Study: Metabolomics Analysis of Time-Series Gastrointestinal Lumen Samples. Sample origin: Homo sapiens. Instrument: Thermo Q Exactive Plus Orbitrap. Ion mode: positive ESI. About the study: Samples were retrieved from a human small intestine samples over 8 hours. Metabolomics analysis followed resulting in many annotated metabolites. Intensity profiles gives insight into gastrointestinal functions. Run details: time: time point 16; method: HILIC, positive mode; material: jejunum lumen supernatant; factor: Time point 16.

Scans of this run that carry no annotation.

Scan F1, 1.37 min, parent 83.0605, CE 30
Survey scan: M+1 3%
56.0499(0.02)
83.0605(1.00)

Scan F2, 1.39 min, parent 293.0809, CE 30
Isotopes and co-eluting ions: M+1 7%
80.4168(0.23)
88.4354(0.25)
97.4606(0.20)
97.5860(0.19)
106.6583(0.23)
121.4012(0.21)
125.7855(0.20)
150.5960(0.19)
197.6049(1.00)
204.4768(0.24)
227.9268(0.21)

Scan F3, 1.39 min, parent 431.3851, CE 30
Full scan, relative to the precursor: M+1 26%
95.0856(0.66)
97.1004(0.65)
163.1476(0.70)
173.1320(0.67)
177.0555(1.00)
357.2350(0.67)
389.8405(0.66)
428.4787(0.64)

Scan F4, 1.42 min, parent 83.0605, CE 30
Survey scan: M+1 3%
56.0498(0.02)
83.0605(1.00)

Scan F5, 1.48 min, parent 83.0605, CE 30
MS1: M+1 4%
56.0498(0.02)
83.0605(1.00)

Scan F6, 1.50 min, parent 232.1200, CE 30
110.0603(0.13)
152.0709(1.00)

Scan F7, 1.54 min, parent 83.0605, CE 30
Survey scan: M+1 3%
56.0499(0.02)
83.0605(1.00)

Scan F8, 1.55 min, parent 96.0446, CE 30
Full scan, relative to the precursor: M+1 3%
68.0497(0.03)
96.0446(1.00)

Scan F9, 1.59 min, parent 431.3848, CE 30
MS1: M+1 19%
67.0543(0.63)
81.0699(1.00)
83.0859(0.77)
84.0000(0.48)
95.0854(0.98)
97.1020(0.44)
163.1497(0.52)
173.1326(0.84)
175.1485(0.60)
250.1997(0.47)
411.1741(0.51)

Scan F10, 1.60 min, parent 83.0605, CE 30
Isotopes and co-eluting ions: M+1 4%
56.0499(0.02)
83.0605(1.00)

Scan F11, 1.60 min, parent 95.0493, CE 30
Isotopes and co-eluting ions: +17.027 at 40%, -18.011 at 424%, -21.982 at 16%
67.0544(0.21)
95.0493(1.00)

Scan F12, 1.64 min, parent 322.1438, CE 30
53.0746(0.83)
74.9474(0.88)
99.8642(0.96)
238.9178(1.00)

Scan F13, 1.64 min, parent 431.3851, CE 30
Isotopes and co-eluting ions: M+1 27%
81.0700(1.00)
95.0856(0.60)
109.1016(0.59)
119.0694(0.52)
173.1333(0.54)
266.9113(0.47)

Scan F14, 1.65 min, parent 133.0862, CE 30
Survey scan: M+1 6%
72.8868(0.14)
89.0598(1.00)
114.4224(0.20)

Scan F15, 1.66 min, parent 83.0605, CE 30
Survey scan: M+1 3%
56.0498(0.02)
83.0605(1.00)

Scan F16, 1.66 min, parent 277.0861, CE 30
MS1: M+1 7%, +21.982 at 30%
123.1401(0.71)
140.8761(0.71)
200.2317(1.00)

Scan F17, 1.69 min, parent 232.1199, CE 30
110.0603(0.12)
152.0709(1.00)

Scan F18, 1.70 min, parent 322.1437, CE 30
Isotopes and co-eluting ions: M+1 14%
75.7523(0.45)
80.6909(0.48)
110.6588(0.46)
157.4852(0.46)
180.2778(0.45)
200.3717(1.00)
288.6909(0.51)
304.1202(0.58)

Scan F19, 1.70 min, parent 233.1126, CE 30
110.0602(0.04)
111.0637(0.09)
152.0710(0.10)
153.0744(1.00)

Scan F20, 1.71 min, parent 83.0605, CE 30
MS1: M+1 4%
56.0499(0.02)
83.0605(1.00)

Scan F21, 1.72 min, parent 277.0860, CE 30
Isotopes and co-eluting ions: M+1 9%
89.9917(0.60)
95.1175(0.60)
152.0497(0.67)
197.0384(1.00)

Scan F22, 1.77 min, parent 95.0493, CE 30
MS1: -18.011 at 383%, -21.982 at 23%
67.0546(0.38)
95.0494(1.00)

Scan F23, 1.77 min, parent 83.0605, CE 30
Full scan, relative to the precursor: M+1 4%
56.0499(0.02)
83.0605(1.00)

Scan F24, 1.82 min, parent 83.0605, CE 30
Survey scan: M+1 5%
56.0498(0.02)
83.0605(1.00)

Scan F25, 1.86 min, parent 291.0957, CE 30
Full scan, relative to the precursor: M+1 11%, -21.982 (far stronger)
291.0957(1.00)
291.2730(0.01)

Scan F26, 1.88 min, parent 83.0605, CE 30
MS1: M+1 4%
56.0499(0.02)
83.0605(1.00)

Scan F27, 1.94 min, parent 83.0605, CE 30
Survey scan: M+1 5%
56.0499(0.02)
83.0605(1.00)

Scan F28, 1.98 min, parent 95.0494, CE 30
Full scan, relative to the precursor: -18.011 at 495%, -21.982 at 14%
67.0545(0.35)
95.0495(1.00)

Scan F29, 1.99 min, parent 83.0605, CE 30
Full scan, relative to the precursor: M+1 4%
56.0498(0.02)
83.0605(1.00)

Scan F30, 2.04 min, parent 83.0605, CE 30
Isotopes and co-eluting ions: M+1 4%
56.0499(0.02)
83.0605(1.00)

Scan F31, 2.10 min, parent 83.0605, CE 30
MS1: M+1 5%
56.0499(0.02)
83.0605(1.00)

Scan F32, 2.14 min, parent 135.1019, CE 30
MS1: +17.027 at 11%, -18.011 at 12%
60.9374(1.00)

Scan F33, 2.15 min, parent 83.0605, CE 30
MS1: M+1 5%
56.0499(0.02)
83.0605(1.00)

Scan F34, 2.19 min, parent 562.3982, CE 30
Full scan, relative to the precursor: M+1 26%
79.0867(0.80)
263.0432(0.88)
294.1724(0.86)
560.2417(1.00)

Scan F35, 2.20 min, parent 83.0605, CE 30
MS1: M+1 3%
56.0499(0.02)
83.0605(1.00)

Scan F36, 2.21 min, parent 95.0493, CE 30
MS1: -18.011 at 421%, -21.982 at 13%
67.0543(0.15)
95.0494(1.00)

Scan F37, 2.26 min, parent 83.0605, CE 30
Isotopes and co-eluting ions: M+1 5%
56.0499(0.02)
83.0605(1.00)

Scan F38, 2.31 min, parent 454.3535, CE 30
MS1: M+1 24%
137.8850(0.90)
205.2209(1.00)
267.8918(0.86)
324.6713(0.78)
454.3532(0.91)

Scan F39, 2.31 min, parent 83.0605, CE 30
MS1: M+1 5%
56.0499(0.02)
83.0605(1.00)

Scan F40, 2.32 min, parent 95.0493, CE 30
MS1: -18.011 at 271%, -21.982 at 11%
67.0545(0.26)
95.0495(1.00)

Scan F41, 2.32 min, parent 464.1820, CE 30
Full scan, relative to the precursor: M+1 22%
164.0711(0.24)
196.9033(0.21)
231.1120(0.13)
234.0765(0.47)
255.1142(0.17)
257.1290(0.07)
283.1075(0.30)
304.1177(0.07)
304.1679(0.06)
332.1417(0.04)
391.1539(0.06)
404.1609(1.00)
446.1700(0.08)
464.1789(0.91)

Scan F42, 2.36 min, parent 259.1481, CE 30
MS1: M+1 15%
58.0656(1.00)
59.0493(0.52)
65.9171(0.52)
114.0912(0.86)
142.1231(0.75)
242.0366(0.61)

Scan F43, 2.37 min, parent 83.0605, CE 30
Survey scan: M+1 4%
56.0498(0.02)
83.0605(1.00)

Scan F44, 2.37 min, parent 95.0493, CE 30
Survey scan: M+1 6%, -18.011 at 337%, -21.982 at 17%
67.0543(0.23)
95.0495(1.00)

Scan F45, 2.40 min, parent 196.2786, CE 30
81.0701(0.86)
84.0445(0.93)
95.0856(1.00)

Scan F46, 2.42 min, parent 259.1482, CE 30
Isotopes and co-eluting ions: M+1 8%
70.9645(0.49)
114.0919(0.73)
141.1579(0.50)
142.1226(1.00)

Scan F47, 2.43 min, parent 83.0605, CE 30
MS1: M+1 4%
56.0499(0.02)
83.0605(1.00)

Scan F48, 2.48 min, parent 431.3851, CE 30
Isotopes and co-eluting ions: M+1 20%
70.0653(0.37)
81.0701(1.00)
83.0856(0.30)
95.0858(0.43)
141.1303(0.26)
147.0441(0.60)
163.1477(0.33)
179.1408(0.28)
304.1906(0.42)
339.2708(0.32)

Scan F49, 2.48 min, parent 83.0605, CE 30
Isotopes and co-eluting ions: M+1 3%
56.0499(0.02)
83.0605(1.00)

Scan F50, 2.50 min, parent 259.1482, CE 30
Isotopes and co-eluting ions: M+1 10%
114.9436(0.85)
119.0044(0.73)
137.9811(0.82)
142.1227(1.00)

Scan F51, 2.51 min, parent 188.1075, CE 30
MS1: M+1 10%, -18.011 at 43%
129.0914(0.01)
188.1074(1.00)

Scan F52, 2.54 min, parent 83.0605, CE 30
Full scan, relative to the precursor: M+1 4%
56.0498(0.02)
83.0605(1.00)

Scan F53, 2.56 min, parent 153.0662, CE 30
136.0396(0.07)
153.0662(1.00)

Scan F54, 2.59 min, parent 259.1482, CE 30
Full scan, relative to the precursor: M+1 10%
101.3144(0.24)
117.2444(0.27)
143.5042(0.24)
160.0758(0.29)
160.1478(0.27)
259.1460(1.00)

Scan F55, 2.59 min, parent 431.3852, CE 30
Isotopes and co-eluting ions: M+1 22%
81.0701(1.00)
95.0859(0.85)
99.8822(0.49)
100.1036(0.58)
101.0415(0.54)
101.0503(0.49)
107.0859(0.57)
175.1494(0.54)
228.1964(0.76)
261.3199(0.49)
270.0619(0.49)

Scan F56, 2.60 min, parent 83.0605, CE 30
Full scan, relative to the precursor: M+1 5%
56.0498(0.02)
83.0605(1.00)

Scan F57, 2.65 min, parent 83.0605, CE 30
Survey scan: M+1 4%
56.0499(0.02)
83.0605(1.00)

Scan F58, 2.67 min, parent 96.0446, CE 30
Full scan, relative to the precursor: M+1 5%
79.0418(0.27)
96.0446(1.00)

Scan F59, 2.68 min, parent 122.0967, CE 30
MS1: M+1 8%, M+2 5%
79.0543(0.01)
122.0966(1.00)

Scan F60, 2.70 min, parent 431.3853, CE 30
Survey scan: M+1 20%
81.0699(0.83)
95.0858(1.00)
95.9775(0.60)
109.1009(0.70)
193.1594(0.71)
363.8781(0.67)
377.8655(0.69)

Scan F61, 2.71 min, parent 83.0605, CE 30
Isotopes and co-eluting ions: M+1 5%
56.0499(0.02)
83.0605(1.00)

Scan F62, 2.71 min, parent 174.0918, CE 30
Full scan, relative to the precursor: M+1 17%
174.0918(1.00)
174.1271(0.04)

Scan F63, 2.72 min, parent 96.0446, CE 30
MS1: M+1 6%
79.0418(0.27)
96.0446(1.00)

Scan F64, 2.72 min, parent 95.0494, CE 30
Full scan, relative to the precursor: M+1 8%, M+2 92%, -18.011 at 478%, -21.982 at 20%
67.0546(0.26)
95.0494(1.00)

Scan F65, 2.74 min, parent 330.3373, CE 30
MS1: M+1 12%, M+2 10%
93.9564(0.01)
330.3374(1.00)

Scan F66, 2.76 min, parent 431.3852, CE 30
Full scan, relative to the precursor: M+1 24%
56.9433(0.27)
81.0701(1.00)
107.0863(0.29)
119.0871(0.29)
304.1830(0.30)

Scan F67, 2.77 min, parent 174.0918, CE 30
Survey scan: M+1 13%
174.0459(0.01)
174.0918(1.00)
174.1279(0.02)

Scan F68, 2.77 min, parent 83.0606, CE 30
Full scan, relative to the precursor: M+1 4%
56.0498(0.02)
83.0605(1.00)

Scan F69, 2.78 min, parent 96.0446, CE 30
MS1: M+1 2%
79.0418(0.27)
96.0446(1.00)

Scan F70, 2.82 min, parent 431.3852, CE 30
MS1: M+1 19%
81.0699(0.90)
83.0856(0.92)
95.0856(1.00)
228.1967(0.52)
304.1811(0.75)
386.9139(0.58)

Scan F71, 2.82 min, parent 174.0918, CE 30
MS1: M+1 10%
174.0557(0.01)
174.0918(1.00)
174.1267(0.05)
174.1858(0.02)

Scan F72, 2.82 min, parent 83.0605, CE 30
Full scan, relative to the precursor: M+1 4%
56.0499(0.02)
83.0605(1.00)

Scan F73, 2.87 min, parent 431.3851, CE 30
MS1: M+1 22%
55.0548(0.47)
81.0699(0.76)
95.0859(1.00)
108.1245(0.52)
109.1010(0.80)
132.9083(0.57)
143.0971(0.49)
147.0446(0.80)
228.1970(0.68)
260.1567(0.61)
382.8043(0.58)
387.7465(0.53)

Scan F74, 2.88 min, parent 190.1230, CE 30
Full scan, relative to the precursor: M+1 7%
190.0703(0.01)
190.1230(1.00)

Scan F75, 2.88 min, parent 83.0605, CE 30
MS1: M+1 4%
56.0499(0.02)
83.0605(1.00)

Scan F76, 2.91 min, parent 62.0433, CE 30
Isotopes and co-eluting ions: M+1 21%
62.0372(0.58)
62.0433(1.00)

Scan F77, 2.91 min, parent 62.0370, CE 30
62.0371(0.61)
62.0432(1.00)

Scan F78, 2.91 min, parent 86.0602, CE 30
69.0701(0.03)
86.0602(1.00)

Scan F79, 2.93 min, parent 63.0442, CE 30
51.2445(0.01)
52.1914(0.01)
63.0441(1.00)

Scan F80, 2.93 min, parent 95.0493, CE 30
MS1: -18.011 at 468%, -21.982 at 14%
67.0545(0.31)
95.0497(1.00)

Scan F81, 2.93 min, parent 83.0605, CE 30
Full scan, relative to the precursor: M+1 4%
56.0499(0.03)
83.0605(1.00)

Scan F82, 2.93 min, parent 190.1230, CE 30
190.0707(0.01)
190.1231(1.00)

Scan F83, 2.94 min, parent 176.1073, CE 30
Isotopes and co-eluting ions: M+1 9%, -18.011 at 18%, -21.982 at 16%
86.9800(0.01)
153.8363(0.01)
176.1059(1.00)

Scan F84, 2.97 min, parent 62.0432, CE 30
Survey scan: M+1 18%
62.0371(0.73)
62.0432(1.00)

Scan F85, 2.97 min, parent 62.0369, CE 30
62.0371(0.70)
62.0432(1.00)

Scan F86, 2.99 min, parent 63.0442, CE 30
63.0442(1.00)

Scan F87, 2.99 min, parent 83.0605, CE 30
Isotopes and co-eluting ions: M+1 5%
56.0499(0.02)
83.0605(1.00)

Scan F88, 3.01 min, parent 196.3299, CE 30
81.0701(0.74)
84.0445(0.94)
95.0858(1.00)

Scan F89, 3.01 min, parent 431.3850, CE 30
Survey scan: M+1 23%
73.9035(0.59)
82.4260(0.65)
413.2905(1.00)

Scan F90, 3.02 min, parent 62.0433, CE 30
58.7300(0.02)
62.0432(1.00)

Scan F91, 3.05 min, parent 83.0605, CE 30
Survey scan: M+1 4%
56.0499(0.02)
83.0605(1.00)
